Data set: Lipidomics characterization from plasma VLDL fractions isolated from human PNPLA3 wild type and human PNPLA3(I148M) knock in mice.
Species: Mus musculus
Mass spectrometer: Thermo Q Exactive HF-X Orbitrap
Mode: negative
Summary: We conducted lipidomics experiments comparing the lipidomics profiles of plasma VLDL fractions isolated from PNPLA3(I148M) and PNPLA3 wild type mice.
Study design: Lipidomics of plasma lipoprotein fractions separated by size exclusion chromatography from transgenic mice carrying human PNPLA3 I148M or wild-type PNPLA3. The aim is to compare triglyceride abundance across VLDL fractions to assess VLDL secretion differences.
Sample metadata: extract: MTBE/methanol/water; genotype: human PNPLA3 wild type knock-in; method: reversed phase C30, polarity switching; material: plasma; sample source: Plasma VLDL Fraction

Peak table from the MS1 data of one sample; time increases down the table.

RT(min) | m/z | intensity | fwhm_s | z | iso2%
12.28 | 590.8329 | 1.9e5 | 12 | - | -
12.28 | 427.9717 | 1.5e5 | 9 | - | -
12.28 | 507.2080 | 1.2e5 | 16 | - | -
12.28 | 551.8837 | 1.1e5 | 12 | - | -
12.28 | 453.4321 | 1.0e5 | 16 | - | -
12.28 | 726.6446 | 9.9e4 | 58 | - | -
12.28 | 772.9591 | 9.3e4 | 11 | - | -
12.28 | 530.8112 | 7.8e4 | 10 | - | -
12.28 | 202.9178 | 5.9e4 | 10 | - | -
12.29 | 325.1844 | 9.9e4 | 26 | - | -
12.29 | 434.9809 | 8.7e4 | 13 | - | -
12.29 | 481.4636 | 7.2e4 | 15 | - | -
12.29 | 239.0671 | 7.1e4 | 11 | - | -
12.31 | 564.8961 | 1.4e5 | 11 | - | -
12.31 | 425.4006 | 1.1e5 | 88 | - | -
12.31 | 294.9539 | 9.3e4 | 27 | - | -
12.31 | 498.9706 | 8.9e4 | 11 | - | -
12.31 | 527.4671 | 8.5e4 | 12 | - | -
12.31 | 427.1565 | 7.3e4 | 11 | - | -
12.31 | 313.0467 | 6.0e4 | 12 | - | -
12.32 | 876.5228 | 1.3e5 | 7 | - | -
12.32 | 355.0873 | 1.1e5 | 13 | - | -
12.32 | 550.9453 | 1.0e5 | 17 | - | -
12.32 | 576.8166 | 9.7e4 | 11 | - | -
12.32 | 735.5825 | 7.5e4 | 24 | - | -
12.32 | 723.6210 | 6.3e4 | 9 | - | -
12.34 | 248.9369 | 1.7e5 | 5 | - | -
12.34 | 249.0148 | 1.2e5 | 13 | - | -
12.34 | 424.9340 | 1.1e5 | 12 | - | -
12.34 | 292.0902 | 8.1e4 | 6 | - | -
12.34 | 372.1273 | 8.0e4 | 30 | - | -
12.34 | 386.1301 | 7.3e4 | 14 | - | -
12.34 | 944.5091 | 5.8e4 | 4 | - | -
12.36 | 249.9637 | 1.5e5 | 10 | - | -
12.36 | 538.9265 | 1.3e5 | 13 | - | -
12.36 | 552.9431 | 9.0e4 | 20 | - | -
12.36 | 287.0984 | 8.7e4 | 17 | - | -
12.36 | 400.1093 | 8.4e4 | 11 | - | -
12.36 | 793.6306 | 8.3e4 | 10 | - | -
12.36 | 245.9890 | 7.1e4 | 25 | - | -
12.36 | 344.0914 | 6.8e4 | 8 | - | -
12.37 | 237.0757 | 9.3e4 | 68 | - | -
12.37 | 690.9562 | 6.4e4 | 4 | - | -
12.38 | 610.8427 | 7.5e4 | 14 | - | -
12.38 | 216.1179 | 5.3e4 | 9 | - | -
12.40 | 280.0900 | 9.4e4 | 60 | - | -
12.40 | 231.0487 | 7.5e4 | 27 | - | -
12.40 | 457.1671 | 7.4e4 | 11 | - | -
12.41 | 207.9309 | 1.7e5 | 13 | - | -
12.41 | 350.8675 | 1.6e5 | 21 | - | -
12.41 | 299.9194 | 1.4e5 | 12 | - | -
12.41 | 640.8102 | 9.4e4 | 155 | - | -
12.41 | 230.0415 | 8.2e4 | 72 | - | -
12.43 | 250.9806 | 1.3e5 | 12 | - | -
12.43 | 236.9297 | 1.3e5 | 9 | - | -
12.43 | 362.8760 | 9.7e4 | 20 | - | -
12.43 | 756.9449 | 7.5e4 | 7 | - | -
12.43 | 371.9015 | 6.9e4 | 6 | - | -
12.43 | 621.8670 | 6.0e4 | 8 | - | -
12.44 | 762.5094 | 1.7e5 | 6 | 1 | -
12.44 | 376.0682 | 5.7e4 | 7 | - | -
12.46 | 239.9028 | 6.5e4 | 10 | - | -
12.47 | 458.8950 | 7.5e4 | 12 | - | -
12.47 | 353.9547 | 6.8e4 | 11 | - | -
12.49 | 224.9939 | 1.2e5 | 24 | - | -
12.50 | 838.9488 | 1.1e5 | 52 | - | -
12.50 | 453.4317 | 6.9e4 | 19 | - | -
12.50 | 460.8920 | 6.4e4 | 8 | - | -
12.53 | 582.8822 | 7.3e4 | 10 | - | -
12.53 | 634.8818 | 7.0e4 | 9 | - | -
12.53 | 894.5495 | 6.2e4 | 8 | - | -
12.55 | 624.8595 | 1.0e5 | 33 | - | -
12.55 | 248.8265 | 8.1e4 | 8 | - | -
12.56 | 314.9094 | 8.2e4 | 19 | - | -
12.56 | 743.5959 | 7.2e4 | 12 | - | -
12.56 | 259.9360 | 7.0e4 | 13 | - | -
12.56 | 342.0534 | 5.6e4 | 7 | - | -
12.56 | 219.0984 | 5.5e4 | 8 | - | -
12.58 | 358.8994 | 1.8e5 | 85 | - | -
12.58 | 224.9906 | 1.5e5 | 9 | - | -
12.58 | 243.0605 | 7.5e4 | 23 | - | -
12.59 | 652.8290 | 1.3e5 | 33 | - | -
12.59 | 249.2206 | 6.4e4 | 7 | - | -
12.61 | 852.5771 | 1.6e5 | 12 | - | -
12.61 | 384.9483 | 7.4e4 | 38 | - | -
12.62 | 253.1449 | 9.0e4 | 11 | - | -
12.65 | 249.9633 | 1.1e5 | 18 | - | -
12.65 | 701.5854 | 7.3e4 | 9 | - | -
12.67 | 249.0147 | 9.7e4 | 5 | - | -
12.68 | 853.5803 | 1.2e5 | 12 | - | -
12.68 | 355.0874 | 6.7e4 | 18 | - | -
12.69 | 247.7946 | 9.3e4 | 50 | - | -
12.69 | 219.0984 | 6.1e4 | 4 | - | -
12.71 | 649.5537 | 1.2e5 | 26 | - | -
12.71 | 590.8981 | 7.4e4 | 19 | - | -
12.71 | 362.9415 | 7.4e4 | 11 | - | -
12.72 | 249.0095 | 1.4e5 | 6 | - | -
12.72 | 249.1157 | 9.8e4 | 13 | - | -
12.72 | 248.8266 | 8.6e4 | 10 | - | -
12.72 | 202.9178 | 6.8e4 | 7 | - | -
12.74 | 248.9368 | 1.4e5 | 16 | - | -
12.74 | 249.2141 | 9.6e4 | 21 | - | -
12.74 | 455.1524 | 7.4e4 | 10 | - | -
12.74 | 458.8947 | 6.8e4 | 14 | - | -
12.75 | 540.9243 | 8.3e4 | 26 | - | -
12.75 | 642.8075 | 8.0e4 | 26 | - | -
12.75 | 534.9318 | 6.3e4 | 5 | - | -
12.75 | 481.4637 | 5.4e4 | 12 | - | -
12.77 | 212.9107 | 1.7e5 | 39 | - | -
12.77 | 249.9639 | 1.1e5 | 18 | - | -
12.77 | 870.5496 | 9.8e4 | 11 | - | -
12.77 | 236.9298 | 9.8e4 | 17 | - | -
12.77 | 756.9454 | 8.9e4 | 35 | - | -
12.77 | 315.0819 | 5.8e4 | 5 | - | -
12.79 | 443.1514 | 8.2e4 | 10 | - | -
12.80 | 358.0876 | 5.5e4 | 7 | - | -
12.81 | 248.8302 | 1.1e5 | 70 | - | -
12.81 | 396.8916 | 8.1e4 | 28 | - | -
12.81 | 783.6423 | 7.8e4 | 8 | - | -
12.81 | 514.9210 | 7.7e4 | 8 | - | -
12.81 | 483.4430 | 6.5e4 | 17 | - | -
12.81 | 690.9552 | 6.1e4 | 11 | - | -
12.83 | 262.9896 | 8.6e4 | 35 | - | -
12.83 | 290.1197 | 5.9e4 | 6 | - | -
12.83 | 239.9029 | 5.7e4 | 7 | - | -
12.84 | 587.9072 | 6.8e4 | 7 | - | -
12.84 | 314.9094 | 6.3e4 | 9 | - | -
12.84 | 586.8385 | 5.3e4 | 5 | - | -
12.86 | 500.9069 | 5.8e4 | 6 | - | -
12.86 | 720.5899 | 5.6e4 | 8 | - | -
12.86 | 227.0280 | 5.3e4 | 4 | - | -
12.87 | 346.9976 | 7.9e4 | 27 | - | -
12.89 | 250.1605 | 9.3e4 | 15 | - | -
12.89 | 573.8910 | 5.7e4 | 9 | - | -
12.90 | 828.5775 | 1.8e5 | 12 | 1 | -
12.92 | 514.8939 | 9.5e4 | 44 | - | -
12.92 | 701.5857 | 7.5e4 | 13 | - | -
12.95 | 208.0494 | 5.4e4 | 7 | - | -
12.97 | 353.9549 | 9.3e4 | 27 | - | -
12.98 | 248.9494 | 2.1e5 | 37 | - | -
12.98 | 372.1271 | 7.8e4 | 43 | - | -
12.98 | 642.8069 | 7.1e4 | 10 | - | -
12.98 | 299.9191 | 7.0e4 | 17 | - | -
12.98 | 231.0485 | 5.9e4 | 10 | - | -
13.01 | 212.9647 | 6.7e4 | 13 | - | -
13.02 | 452.9233 | 1.2e5 | 45 | - | -
13.02 | 325.1845 | 9.6e4 | 21 | - | -
13.02 | 249.1188 | 8.8e4 | 27 | - | -
13.04 | 294.9539 | 1.0e5 | 22 | - | -
13.04 | 248.9328 | 7.0e4 | 10 | - | -
13.05 | 248.7297 | 1.1e5 | 13 | - | -
13.05 | 250.9806 | 9.9e4 | 51 | - | -
13.05 | 634.8814 | 8.9e4 | 13 | - | -
13.05 | 232.9320 | 8.6e4 | 8 | - | -
13.07 | 656.8232 | 1.5e5 | 27 | - | -
13.07 | 249.9634 | 1.3e5 | 15 | - | -
13.07 | 413.0902 | 8.7e4 | 5 | - | -
13.08 | 285.9093 | 1.0e5 | 16 | - | -
13.08 | 303.9141 | 8.1e4 | 7 | - | -
13.10 | 485.1622 | 8.5e4 | 16 | - | -
13.10 | 399.1501 | 6.9e4 | 13 | - | -
13.10 | 840.9462 | 6.5e4 | 23 | - | -
13.11 | 652.8293 | 1.2e5 | 34 | - | -
13.11 | 290.1195 | 1.2e5 | 31 | - | -
13.11 | 793.6302 | 1.0e5 | 15 | - | -
13.11 | 467.4479 | 9.4e4 | 26 | - | -
13.11 | 582.9090 | 9.4e4 | 65 | - | -
13.11 | 494.8530 | 8.8e4 | 5 | - | -
13.11 | 506.8730 | 8.6e4 | 9 | - | -
13.11 | 540.9241 | 8.3e4 | 20 | - | -
13.11 | 481.4638 | 8.2e4 | 20 | - | -
13.11 | 385.1346 | 8.1e4 | 16 | - | -
13.13 | 482.9578 | 1.7e5 | 16 | - | -
13.13 | 927.5642 | 1.5e5 | 10 | - | -
13.13 | 355.0875 | 1.3e5 | 25 | - | -
13.13 | 458.8951 | 1.2e5 | 17 | - | -
13.13 | 514.9216 | 1.2e5 | 12 | - | -
13.13 | 602.8542 | 1.2e5 | 17 | - | -
13.13 | 317.0969 | 1.1e5 | 20 | - | -
13.13 | 770.9621 | 1.0e5 | 13 | - | -
13.13 | 287.0695 | 1.0e5 | 23 | - | -
13.13 | 245.9890 | 9.1e4 | 42 | - | -
13.13 | 230.0974 | 9.1e4 | 18 | - | -
13.13 | 492.8563 | 8.5e4 | 11 | - | -
13.13 | 616.8709 | 8.2e4 | 34 | - | -
13.13 | 460.8918 | 7.4e4 | 16 | - | -
13.13 | 590.8986 | 7.2e4 | 11 | - | -
13.13 | 257.1255 | 6.7e4 | 9 | - | -
13.14 | 372.1139 | 2.2e5 | 26 | - | -
13.14 | 470.9394 | 2.1e5 | 18 | - | -
13.14 | 550.8803 | 2.1e5 | 11 | - | -
13.14 | 554.8742 | 1.9e5 | 18 | - | -
13.14 | 484.9550 | 1.7e5 | 13 | - | -
13.14 | 244.1137 | 1.7e5 | 19 | - | -
13.14 | 880.6177 | 1.7e5 | 13 | 1 | -
13.14 | 369.1032 | 1.6e5 | 19 | - | -
13.14 | 212.9789 | 1.5e5 | 19 | - | -
13.14 | 885.5508 | 1.5e5 | 6 | - | -
13.14 | 455.1517 | 1.5e5 | 13 | - | -
13.14 | 443.1513 | 1.4e5 | 23 | - | -
13.14 | 550.9456 | 1.4e5 | 12 | - | -
13.14 | 249.9638 | 1.3e5 | 12 | - | -
13.14 | 552.9427 | 1.2e5 | 12 | - | -
13.14 | 456.8979 | 1.2e5 | 14 | - | -
13.14 | 844.9484 | 1.1e5 | 15 | - | -
13.14 | 500.9068 | 1.1e5 | 18 | - | -
13.14 | 499.4362 | 1.0e5 | 7 | - | -
13.14 | 586.8383 | 1.0e5 | 12 | - | -
13.14 | 690.9562 | 1.0e5 | 13 | - | -
13.14 | 218.0781 | 9.0e4 | 40 | - | -
13.14 | 486.9526 | 8.9e4 | 12 | - | -
13.14 | 386.1300 | 8.8e4 | 17 | - | -
13.14 | 548.9485 | 8.6e4 | 11 | - | -
13.14 | 480.9602 | 8.1e4 | 16 | - | -
13.14 | 522.9103 | 7.7e4 | 15 | - | -
13.14 | 400.1089 | 7.3e4 | 11 | - | -
13.14 | 504.8784 | 6.5e4 | 10 | - | -
13.14 | 381.1509 | 6.1e4 | 6 | - | -
13.14 | 327.0928 | 5.6e4 | 9 | - | -
13.16 | 540.8580 | 1.6e5 | 13 | - | -
13.16 | 787.5770 | 1.5e5 | 12 | - | -
13.16 | 536.8644 | 1.5e5 | 15 | - | -
13.16 | 209.1542 | 1.1e5 | 18 | - | -
13.16 | 472.9362 | 1.1e5 | 13 | - | -
13.16 | 507.2078 | 1.0e5 | 28 | - | -
13.16 | 258.1216 | 5.6e4 | 5 | - | -
13.17 | 737.5837 | 2.1e5 | 10 | 1 | -
13.17 | 1001.5681 | 1.7e5 | 14 | 1 | -
13.17 | 797.6933 | 1.5e5 | 5 | - | -
13.17 | 427.1565 | 1.1e5 | 18 | - | -
13.17 | 300.0814 | 1.1e5 | 18 | - | -
13.17 | 457.1671 | 1.0e5 | 18 | - | -
13.17 | 795.5929 | 9.5e4 | 7 | - | -
13.17 | 556.8715 | 8.7e4 | 14 | - | -
13.17 | 542.8543 | 8.6e4 | 11 | - | -
13.17 | 315.0819 | 8.0e4 | 21 | - | -
13.17 | 236.1057 | 7.4e4 | 8 | - | -
13.17 | 356.1446 | 6.8e4 | 6 | - | -
13.17 | 532.9325 | 6.7e4 | 6 | - | -
13.17 | 301.5264 | 6.2e4 | 29 | - | -
13.17 | 495.4795 | 5.6e4 | 5 | - | -
13.19 | 299.0978 | 2.1e5 | 23 | - | -
13.19 | 253.1448 | 1.1e5 | 36 | - | -
13.19 | 534.9321 | 1.0e5 | 18 | - | -
13.19 | 801.6183 | 9.6e4 | 9 | - | -
13.19 | 508.8937 | 9.2e4 | 11 | - | -
13.19 | 864.5874 | 8.9e4 | 12 | - | -
13.19 | 948.6057 | 8.2e4 | 11 | - | -
13.19 | 357.1527 | 7.9e4 | 14 | - | -
13.19 | 325.1844 | 7.5e4 | 24 | - | -
13.19 | 250.1604 | 7.4e4 | 4 | - | -
13.19 | 231.1101 | 6.6e4 | 11 | - | -
13.19 | 534.8670 | 5.2e4 | 8 | - | -
13.20 | 538.9268 | 1.7e5 | 19 | - | -
13.20 | 828.5777 | 1.7e5 | 8 | - | -
13.20 | 267.0680 | 1.6e5 | 13 | - | -
13.20 | 688.9585 | 1.4e5 | 15 | - | -
13.20 | 588.8358 | 1.0e5 | 9 | - | -
13.20 | 341.1083 | 7.7e4 | 20 | - | -
13.20 | 216.1177 | 6.5e4 | 20 | - | -
13.20 | 632.8831 | 6.1e4 | 7 | - | -
13.20 | 644.8044 | 6.0e4 | 17 | - | -
13.21 | 359.1083 | 2.2e5 | 28 | - | -
13.21 | 536.9296 | 1.7e5 | 16 | - | -
13.21 | 654.8261 | 1.6e5 | 21 | - | -
13.21 | 287.0987 | 1.1e5 | 71 | - | -
13.21 | 414.1249 | 1.1e5 | 19 | - | -
13.21 | 358.0862 | 1.1e5 | 13 | - | -
13.21 | 466.9449 | 8.9e4 | 25 | - | -
13.21 | 777.6361 | 8.8e4 | 11 | - | -
13.21 | 642.8076 | 8.0e4 | 24 | - | -
13.21 | 490.8589 | 7.5e4 | 12 | - | -
13.23 | 396.8916 | 1.4e5 | 21 | - | -
13.23 | 562.8746 | 1.1e5 | 25 | - | -
13.23 | 455.4115 | 1.1e5 | 22 | - | -
13.23 | 208.0726 | 1.1e5 | 31 | - | -
13.23 | 576.8829 | 1.1e5 | 13 | - | -
13.23 | 339.9046 | 1.0e5 | 114 | - | -
13.23 | 301.1151 | 7.2e4 | 11 | - | -
13.23 | 634.8810 | 6.9e4 | 10 | - | -
13.24 | 829.5820 | 9.3e4 | 14 | - | -
13.26 | 299.9192 | 9.6e4 | 42 | - | -
13.26 | 573.8918 | 6.4e4 | 12 | - | -
13.28 | 248.9378 | 1.6e5 | 7 | - | -
13.28 | 608.8465 | 1.6e5 | 32 | - | -
13.28 | 610.8429 | 1.2e5 | 24 | - | -
13.28 | 756.9469 | 7.2e4 | 12 | - | -
13.28 | 357.2284 | 6.1e4 | 13 | - | -
13.28 | 384.0837 | 5.8e4 | 8 | - | -
13.28 | 301.0765 | 5.3e4 | 7 | - | -
13.28 | 398.8867 | 5.3e4 | 6 | - | -
13.29 | 658.8202 | 9.1e4 | 26 | - | -
13.29 | 212.9650 | 7.3e4 | 37 | - | -
13.29 | 278.1112 | 7.2e4 | 8 | - | -
13.29 | 511.4742 | 7.2e4 | 11 | - | -
13.30 | 262.9896 | 6.8e4 | 7 | - | -
13.33 | 248.7301 | 1.3e5 | 9 | - | -
13.33 | 701.5856 | 6.9e4 | 22 | - | -
13.35 | 249.9639 | 1.3e5 | 5 | - | -
13.35 | 280.0900 | 9.5e4 | 56 | - | -
13.37 | 202.9179 | 7.3e4 | 15 | - | -
13.37 | 400.1089 | 5.0e4 | 13 | - | -
13.38 | 237.0757 | 1.1e5 | 53 | - | -
13.38 | 719.5878 | 8.3e4 | 23 | - | -
13.38 | 413.0907 | 6.2e4 | 21 | - | -
13.38 | 208.0494 | 5.8e4 | 15 | - | -
13.39 | 840.9467 | 6.8e4 | 15 | - | -
13.39 | 292.0902 | 5.7e4 | 11 | - | -
13.41 | 386.1301 | 6.3e4 | 6 | - | -
13.41 | 573.8918 | 6.2e4 | 12 | - | -
13.42 | 249.9639 | 1.4e5 | 6 | - | -
13.42 | 249.1188 | 1.0e5 | 14 | - | -
13.42 | 285.9092 | 8.9e4 | 6 | - | -
13.42 | 315.1034 | 8.3e4 | 13 | - | -
13.42 | 634.8813 | 5.9e4 | 24 | - | -
13.44 | 576.8835 | 6.3e4 | 5 | - | -
13.46 | 777.5414 | 9.2e4 | 5 | - | -
13.47 | 472.9362 | 7.9e4 | 17 | - | -
13.48 | 708.5472 | 1.2e5 | 7 | - | -
13.48 | 582.8825 | 5.4e4 | 14 | - | -
13.48 | 227.0281 | 5.2e4 | 10 | - | -
13.51 | 249.9631 | 1.3e5 | 21 | - | -
13.51 | 582.9092 | 9.7e4 | 27 | - | -
13.51 | 248.8269 | 9.1e4 | 17 | - | -
13.51 | 372.1272 | 5.5e4 | 8 | - | -
13.53 | 731.6233 | 8.5e4 | 17 | - | -
13.54 | 253.1449 | 8.5e4 | 19 | - | -
13.54 | 259.9360 | 7.8e4 | 22 | - | -
13.54 | 602.8542 | 5.3e4 | 9 | - | -
13.56 | 247.7948 | 6.9e4 | 21 | - | -
13.56 | 306.9196 | 6.1e4 | 6 | - | -
13.57 | 250.1604 | 8.1e4 | 23 | - | -
13.59 | 344.0911 | 5.7e4 | 9 | - | -
13.60 | 658.8200 | 6.7e4 | 13 | - | -
13.62 | 249.9638 | 1.1e5 | 26 | - | -
13.62 | 456.8983 | 6.7e4 | 5 | - | -
13.62 | 466.9445 | 6.3e4 | 5 | - | -
13.65 | 219.0984 | 6.7e4 | 42 | - | -
13.66 | 311.1693 | 9.4e4 | 19 | - | -
13.66 | 230.0414 | 8.1e4 | 10 | - | -
13.66 | 534.9320 | 6.6e4 | 10 | - | -
13.68 | 209.1542 | 5.8e4 | 27 | - | -
13.69 | 207.9310 | 1.8e5 | 5 | - | -
13.69 | 232.9320 | 1.4e5 | 8 | - | -
13.69 | 702.5091 | 1.3e5 | 13 | - | -
13.69 | 735.5824 | 8.6e4 | 70 | - | -
13.69 | 245.9890 | 8.0e4 | 26 | - | -
13.69 | 731.6233 | 6.3e4 | 24 | - | -
13.69 | 235.9194 | 6.3e4 | 11 | - | -
13.69 | 600.9194 | 5.3e4 | 6 | - | -
13.71 | 455.1515 | 5.8e4 | 9 | - | -
13.71 | 227.0282 | 5.2e4 | 5 | - | -
13.72 | 249.1184 | 8.8e4 | 21 | - | -
13.72 | 216.1178 | 5.2e4 | 7 | - | -
13.72 | 357.1533 | 5.1e4 | 10 | - | -
13.75 | 481.4638 | 6.6e4 | 21 | - | -
13.75 | 458.8946 | 5.0e4 | 12 | - | -
13.77 | 825.6356 | 8.2e4 | 5 | - | -
13.78 | 757.6480 | 1.9e5 | 13 | 1 | -
13.78 | 346.9975 | 9.2e4 | 32 | - | -
13.78 | 371.9017 | 7.6e4 | 6 | - | -
13.80 | 411.3851 | 8.7e4 | 124 | - | -
13.81 | 756.9453 | 9.5e4 | 33 | - | -
13.81 | 403.0933 | 8.6e4 | 41 | - | -
13.81 | 396.8916 | 7.8e4 | 26 | - | -
13.84 | 652.8289 | 8.2e4 | 5 | - | -
13.84 | 840.9463 | 7.6e4 | 26 | - | -
13.84 | 202.9180 | 7.0e4 | 24 | - | -
13.85 | 301.5256 | 6.9e4 | 21 | - | -
13.85 | 231.0484 | 6.3e4 | 21 | - | -
13.88 | 288.9365 | 8.0e4 | 7 | - | -
13.88 | 534.9320 | 5.9e4 | 15 | - | -
13.90 | 216.1177 | 6.0e4 | 8 | - | -
13.91 | 455.1519 | 7.9e4 | 40 | - | -
13.91 | 362.9413 | 7.7e4 | 16 | - | -
13.91 | 235.9193 | 6.1e4 | 8 | - | -
13.93 | 248.9367 | 1.2e5 | 5 | - | -
13.93 | 219.0984 | 5.8e4 | 14 | - | -
13.94 | 231.1104 | 6.3e4 | 9 | - | -
13.96 | 249.1180 | 9.5e4 | 58 | - | -
13.96 | 582.8826 | 7.4e4 | 40 | - | -
13.97 | 285.9093 | 9.0e4 | 40 | - | -
13.97 | 779.5651 | 6.0e4 | 9 | - | -
13.99 | 249.0097 | 1.3e5 | 16 | - | -
13.99 | 770.9614 | 5.8e4 | 8 | - | -
14.00 | 225.8970 | 2.1e5 | 7 | - | -
14.00 | 250.9810 | 1.7e5 | 5 | - | -
14.00 | 303.9141 | 1.7e5 | 14 | - | -
14.00 | 348.8596 | 1.2e5 | 4 | - | -
14.00 | 232.9321 | 1.2e5 | 18 | - | -
14.00 | 315.0820 | 7.1e4 | 20 | - | -
14.00 | 256.9554 | 7.0e4 | 7 | - | -
14.02 | 778.5613 | 1.0e5 | 8 | - | -
14.02 | 247.9833 | 7.4e4 | 5 | - | -
14.02 | 259.9360 | 7.2e4 | 8 | - | -
14.02 | 458.8950 | 6.2e4 | 10 | - | -
14.03 | 209.9265 | 6.2e4 | 5 | - | -
14.05 | 224.9887 | 1.2e5 | 22 | - | -
14.05 | 403.0932 | 8.4e4 | 19 | - | -
14.05 | 358.0874 | 5.6e4 | 11 | - | -
